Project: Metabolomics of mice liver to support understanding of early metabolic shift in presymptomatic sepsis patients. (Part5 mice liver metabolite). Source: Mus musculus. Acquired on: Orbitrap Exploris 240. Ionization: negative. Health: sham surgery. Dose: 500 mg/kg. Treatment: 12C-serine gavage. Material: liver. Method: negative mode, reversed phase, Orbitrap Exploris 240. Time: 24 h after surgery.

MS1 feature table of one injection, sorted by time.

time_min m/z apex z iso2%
6.90 411.262 4.5e4 - -
6.92 516.286 2.6e5 1 -
6.92 364.188 1.9e5 1 -
6.92 910.415 1.6e5 1 21
6.92 401.241 1.2e5 - -
6.92 446.034 9.8e4 - -
6.92 628.404 8.9e4 - -
6.92 411.065 5.5e4 - -
6.92 387.204 5.3e4 - -
6.92 568.260 4.6e4 - -
6.93 456.063 2.5e5 1 -
6.93 461.089 1.4e5 - -
6.93 474.189 1.1e5 - -
6.93 384.154 7.3e4 - -
6.93 626.355 5.0e4 - -
6.93 102.934 4.1e4 - -
6.94 454.217 2.3e5 - -
6.94 430.160 2.1e5 - -
6.94 860.487 9.7e4 2 -
6.94 321.044 9.6e4 - -
6.94 529.250 8.8e4 - -
6.94 403.220 7.2e4 - -
6.94 416.092 7.0e4 - -
6.94 486.257 5.9e4 - -
6.94 563.234 5.9e4 - -
6.94 692.341 4.9e4 - -
6.94 451.060 4.9e4 - -
6.95 330.204 2.9e5 1 -
6.95 538.198 2.5e5 - -
6.95 274.166 1.7e5 - -
6.95 528.288 1.3e5 - -
6.95 729.434 1.3e5 - -
6.95 444.196 9.1e4 - -
6.95 406.199 8.6e4 - -
6.95 511.238 7.8e4 - -
6.95 547.239 5.9e4 - -
6.95 469.223 5.3e4 - -
6.95 512.238 4.4e4 - -
6.95 377.070 4.3e4 - -
6.95 831.978 4.2e4 - -
6.96 384.175 1.7e5 - -
6.96 715.400 1.3e5 - -
6.96 406.235 1.2e5 1 -
6.96 433.246 1.1e5 - -
6.96 888.005 8.7e4 2 -
6.96 333.178 8.4e4 - -
6.96 306.159 6.8e4 - -
6.96 201.113 6.4e4 - -
6.96 653.801 6.0e4 1 -
6.96 270.182 6.0e4 - -
6.96 225.161 5.0e4 - -
6.96 514.326 4.9e4 - -
6.97 372.214 1.3e5 - -
6.97 378.203 1.3e5 - -
6.97 392.168 1.2e5 - -
6.97 494.155 1.1e5 - -
6.97 429.236 1.1e5 - -
6.97 349.002 6.7e4 - -
6.97 389.162 5.1e4 - -
6.97 497.335 4.3e4 - -
6.98 245.096 1.7e5 - -
6.98 527.270 1.7e5 - -
6.98 236.093 1.7e5 - -
6.98 458.212 1.3e5 - -
6.98 435.225 1.1e5 - -
6.98 449.255 1.0e5 - -
6.98 549.218 1.0e5 - -
6.98 459.283 9.9e4 - -
6.98 380.162 9.6e4 - -
6.98 380.195 7.8e4 - -
6.98 391.199 7.5e4 - -
6.98 558.315 6.6e4 - -
6.98 476.273 6.5e4 - -
6.98 626.302 6.5e4 - -
6.98 390.224 4.2e4 - -
6.99 540.304 1.6e5 1 -
6.99 413.277 1.2e5 1 -
6.99 462.186 9.3e4 - -
6.99 667.404 8.5e4 - -
6.99 213.113 7.4e4 - -
6.99 867.497 4.1e4 2 -
7.00 456.233 2.9e5 1 -
7.00 127.076 1.7e5 - -
7.00 172.098 1.7e5 - -
7.00 621.276 1.6e5 - -
7.00 334.177 1.4e5 - -
7.00 318.192 1.2e5 - -
7.00 507.283 1.2e5 - -
7.00 543.260 1.2e5 - -
7.00 378.217 1.2e5 - -
7.00 726.405 1.1e5 - -
7.00 598.307 9.3e4 - -
7.00 199.043 8.8e4 - -
7.00 103.040 8.7e4 - -
7.00 196.025 7.5e4 - -
7.00 405.236 6.7e4 - -
7.00 676.317 6.1e4 - -
7.00 484.314 5.6e4 - -
7.01 415.235 2.9e5 1 -
7.01 350.151 1.4e5 - -
7.01 529.228 9.9e4 - -
7.01 614.302 7.2e4 - -
7.01 500.310 6.4e4 - -
7.01 536.286 5.2e4 - -
7.01 163.040 4.9e4 - -
7.01 111.082 4.8e4 - -
7.01 102.934 4.2e4 - -
7.03 244.985 2.9e5 - -
7.03 180.989 1.4e5 - -
7.03 468.283 1.3e5 1 -
7.03 137.024 9.2e4 - -
7.03 146.961 7.9e4 - -
7.04 439.293 1.1e5 1 -
7.04 376.224 9.6e4 - -
7.04 606.399 5.0e4 - -
7.04 243.124 4.9e4 - -
7.05 670.361 1.8e5 1 -
7.05 501.218 9.4e4 - -
7.05 423.202 6.6e4 - -
7.05 241.054 4.8e4 - -
7.06 624.323 2.8e5 1 -
7.06 546.307 1.6e5 1 -
7.06 573.326 1.5e5 - -
7.06 557.331 1.4e5 - -
7.06 556.336 1.1e5 - -
7.06 157.087 7.1e4 - -
7.06 334.036 5.7e4 - -
7.06 152.978 4.9e4 - -
7.06 440.220 4.9e4 - -
7.07 563.234 3.0e5 1 -
7.07 561.255 1.8e5 1 -
7.07 449.241 1.5e5 - -
7.07 485.217 1.5e5 - -
7.07 364.188 1.1e5 - -
7.07 483.239 9.9e4 - -
7.07 512.237 9.9e4 - -
7.07 182.989 8.1e4 - -
7.07 487.306 7.8e4 - -
7.07 392.183 7.6e4 - -
7.07 285.080 7.5e4 - -
7.07 344.219 6.9e4 - -
7.07 514.325 6.8e4 - -
7.07 510.257 6.6e4 1 -
7.07 499.239 6.0e4 - -
7.07 497.335 5.8e4 - -
7.07 217.108 5.2e4 - -
7.07 101.981 4.9e4 - -
7.07 421.223 4.2e4 - -
7.08 410.189 2.2e5 1 30
7.08 437.208 1.9e5 - -
7.08 490.268 1.3e5 1 -
7.08 493.267 8.1e4 - -
7.08 433.195 6.8e4 - -
7.08 749.431 5.8e4 - -
7.08 447.261 5.4e4 - -
7.08 405.215 5.2e4 - -
7.08 112.989 5.0e4 - -
7.08 102.933 5.0e4 - -
7.09 668.218 2.2e5 1 -
7.09 255.088 8.5e4 - -
7.09 348.193 6.7e4 - -
7.09 134.988 5.1e4 - -
7.10 230.986 1.4e5 - -
7.10 378.204 8.1e4 - -
7.10 142.914 4.9e4 - -
7.10 134.895 4.7e4 - -
7.11 471.266 3.0e5 - -
7.11 261.134 3.0e5 - -
7.11 227.093 2.7e5 - -
7.11 585.258 1.3e5 - -
7.11 754.404 5.0e4 - -
7.13 488.252 1.1e5 1 -
7.13 408.195 1.1e5 - -
7.13 253.919 8.4e4 - -
7.13 163.929 7.6e4 - -
7.13 751.397 5.7e4 2 -
7.13 962.009 5.4e4 - -
7.14 541.286 6.3e4 - -
7.14 303.138 5.2e4 - -
7.15 443.288 1.0e5 - -
7.15 350.981 8.2e4 - -
7.15 213.015 5.1e4 - -
7.15 146.966 4.3e4 - -
7.16 159.916 8.7e4 - -
7.17 486.207 1.8e5 - -
7.17 197.963 9.8e4 - -
7.17 498.330 7.1e4 - -
7.17 257.151 7.0e4 - -
7.17 435.210 5.3e4 - -
7.17 195.874 4.3e4 - -
7.18 552.214 2.7e5 1 -
7.18 376.224 2.7e5 - -
7.18 666.207 1.9e5 1 -
7.18 588.191 1.5e5 - -
7.18 485.223 1.5e5 - -
7.18 615.210 1.5e5 1 -
7.18 415.238 1.4e5 - -
7.18 407.206 1.0e5 - -
7.18 598.220 1.0e5 - -
7.18 371.230 9.6e4 - -
7.18 490.218 8.9e4 - -
7.18 434.226 8.7e4 - -
7.18 590.187 7.7e4 - -
7.18 611.197 6.9e4 - -
7.18 424.243 6.3e4 - -
7.18 456.180 5.9e4 - -
7.18 412.201 4.5e4 - -
7.18 409.202 4.2e4 - -
7.19 582.276 1.2e5 - -
7.19 504.260 1.1e5 - -
7.19 514.289 1.0e5 - -
7.19 531.279 8.5e4 - -
7.19 195.103 7.9e4 - -
7.19 151.113 6.5e4 - -
7.19 398.191 6.2e4 - -
7.19 861.974 5.2e4 - -
7.19 347.193 5.0e4 - -
7.20 527.269 7.1e4 - -
7.21 529.228 9.0e4 - -
7.21 102.933 4.7e4 - -
7.21 570.334 4.7e4 - -
7.22 836.438 4.4e4 2 -
7.23 406.199 2.4e5 - -
7.23 520.192 6.3e4 - -
7.25 211.098 2.6e5 1 -
7.25 185.082 1.6e5 - -
7.25 183.005 1.5e5 - -
7.25 167.108 7.5e4 - -
7.25 360.239 4.5e4 - -
7.26 249.032 1.1e5 - -
7.26 603.337 8.3e4 - -
7.26 593.308 7.8e4 - -
7.26 671.324 5.7e4 - -
7.26 730.382 4.7e4 - -
7.27 390.240 2.5e5 1 -
7.28 299.935 1.4e5 - -
7.28 270.020 1.2e5 - -
7.28 130.937 6.6e4 - -
7.28 504.233 6.4e4 - -
7.28 301.932 5.7e4 - -
7.28 299.096 5.6e4 - -
7.28 169.925 4.3e4 - -
7.28 147.947 4.2e4 - -
7.29 339.956 3.1e5 - -
7.29 241.039 2.8e5 - -
7.29 125.097 1.4e5 - -
7.29 332.020 1.1e5 - -
7.29 287.022 8.5e4 - -
7.29 329.927 8.0e4 - -
7.29 209.079 7.9e4 - -
7.29 224.027 7.3e4 - -
7.29 225.025 6.9e4 - -
7.29 328.026 5.6e4 - -
7.29 102.934 5.5e4 - -
7.29 276.994 4.9e4 - -
7.29 321.991 4.9e4 - -
7.30 155.071 5.8e4 - -
7.31 543.244 1.4e5 - -
7.31 429.251 7.6e4 1 -
7.31 492.247 7.5e4 - -
7.31 475.256 7.5e4 - -
7.32 348.051 1.2e5 - -
7.32 424.224 6.4e4 - -
7.32 255.070 6.0e4 - -
7.32 338.023 4.9e4 - -
7.33 271.166 7.1e4 - -
7.33 275.150 5.2e4 - -
7.35 734.410 1.1e5 1 -
7.35 616.336 8.2e4 1 -
7.35 145.087 7.5e4 - -
7.35 717.394 6.0e4 - -
7.36 303.145 8.9e4 - -
7.37 214.145 2.8e5 - -
7.37 231.124 1.1e5 - -
7.37 271.061 1.1e5 - -
7.39 524.165 1.4e5 1 -
7.39 371.255 9.5e4 - -
7.39 255.062 8.9e4 - -
7.39 357.197 7.3e4 - -
7.39 499.314 6.0e4 - -
7.40 241.039 1.6e5 - -
7.40 224.027 9.1e4 - -
7.40 241.073 7.7e4 - -
7.40 225.025 6.8e4 - -
7.41 185.082 1.5e5 - -
7.41 625.430 1.2e5 - -
7.41 434.233 1.1e5 - -
7.41 671.435 7.7e4 - -
7.41 388.228 7.2e4 - -
7.41 385.962 6.5e4 - -
7.41 205.035 4.1e4 - -
7.42 521.258 3.2e5 1 37
7.42 548.277 2.3e5 1 -
7.42 544.264 1.0e5 - -
7.44 210.077 8.0e4 - -
7.45 251.129 6.3e4 - -
7.45 243.171 6.2e4 - -
7.46 299.027 2.1e5 - -
7.47 416.277 2.1e5 - -
7.47 370.271 1.0e5 - -
7.47 431.229 6.7e4 - -
7.47 403.198 5.2e4 - -
7.47 300.026 4.6e4 - -
7.48 386.230 6.3e4 - -
7.49 165.979 2.0e5 - -
7.49 159.103 7.3e4 - -
7.50 112.989 5.2e4 - -
7.52 168.103 7.0e4 - -
7.52 289.166 5.0e4 - -
7.54 185.118 1.0e5 - -
7.54 269.085 6.2e4 - -
7.55 188.951 7.9e4 - -
7.55 294.066 7.2e4 - -
7.55 190.949 4.9e4 - -
7.56 228.161 3.0e5 - -
7.56 144.962 4.4e4 - -
7.58 250.976 2.5e5 - -
7.58 417.213 1.1e5 - -
7.59 134.988 1.5e5 - -
7.59 345.155 1.2e5 - -
7.59 287.150 7.5e4 - -
7.59 152.035 7.4e4 - -
7.62 159.103 4.4e4 - -
7.63 251.096 7.1e4 - -
7.63 225.113 5.3e4 - -
7.64 221.082 1.0e5 - -
7.66 241.145 4.8e4 - -
7.66 325.166 4.2e4 - -
7.67 403.953 5.9e4 - -
7.67 452.923 5.1e4 - -
7.68 431.229 2.6e5 1 -
7.68 413.191 6.3e4 - -
7.69 329.085 1.4e5 - -
7.70 415.234 7.0e4 - -
7.72 283.101 6.6e4 - -
7.73 199.134 2.3e5 - -
7.73 387.099 1.9e5 - -
7.73 249.113 1.5e5 - -
7.73 173.118 9.1e4 - -
7.73 433.104 5.3e4 - -
7.74 298.047 1.8e5 - -
7.74 281.027 1.6e5 - -
7.74 299.044 1.1e5 - -
7.74 227.129 1.1e5 - -
7.74 223.028 1.0e5 - -
7.74 315.058 8.5e4 - -
7.74 405.943 8.1e4 - -
7.74 429.051 7.0e4 - -
7.74 295.155 5.3e4 - -
7.74 426.952 4.2e4 - -
7.75 102.934 7.1e4 - -
7.76 348.220 9.2e4 - -
7.76 416.207 8.9e4 - -
7.77 133.907 7.7e4 - -
7.77 530.866 6.6e4 - -
7.77 327.164 5.3e4 - -
7.78 253.145 1.5e5 - -
7.79 459.980 1.6e5 - -
7.79 219.951 6.1e4 - -
7.80 193.087 1.1e5 - -
7.80 676.797 6.9e4 - -
7.81 127.870 3.3e5 - -
7.81 384.861 7.7e4 - -
7.81 339.163 4.3e4 - -
7.82 396.960 3.4e5 1 -
7.82 381.987 2.9e5 - -
7.82 451.969 1.4e5 - -
7.82 462.878 1.2e5 - -
7.82 370.003 8.4e4 - -
7.82 427.989 7.7e4 - -
7.82 601.762 6.6e4 - -
7.82 102.933 6.5e4 - -
7.82 362.941 6.1e4 - -
7.82 610.810 5.9e4 - -
7.82 309.173 4.5e4 - -
7.84 239.060 5.0e4 - -
7.85 223.901 5.7e4 - -
7.85 184.856 5.1e4 - -
7.85 127.942 4.2e4 - -
7.86 229.144 1.2e5 - -
7.86 447.134 5.6e4 - -
7.87 129.976 1.1e5 - -
7.89 316.948 1.1e5 - -
7.89 514.284 7.6e4 - -
7.90 540.822 2.1e5 - -
7.90 315.181 1.2e5 - -
7.90 384.935 6.7e4 - -
7.90 435.206 6.6e4 - -
7.91 488.238 2.6e5 1 -
7.91 420.251 9.3e4 - -
7.91 102.934 6.9e4 - -
7.91 437.240 6.1e4 - -
7.91 598.854 5.5e4 - -
7.92 470.838 7.6e4 - -
7.95 462.889 8.5e4 - -
7.95 412.192 7.9e4 - -
7.95 142.929 4.3e4 - -
7.95 793.690 4.2e4 - -
7.96 534.781 5.5e4 - -
7.96 622.761 5.4e4 - -
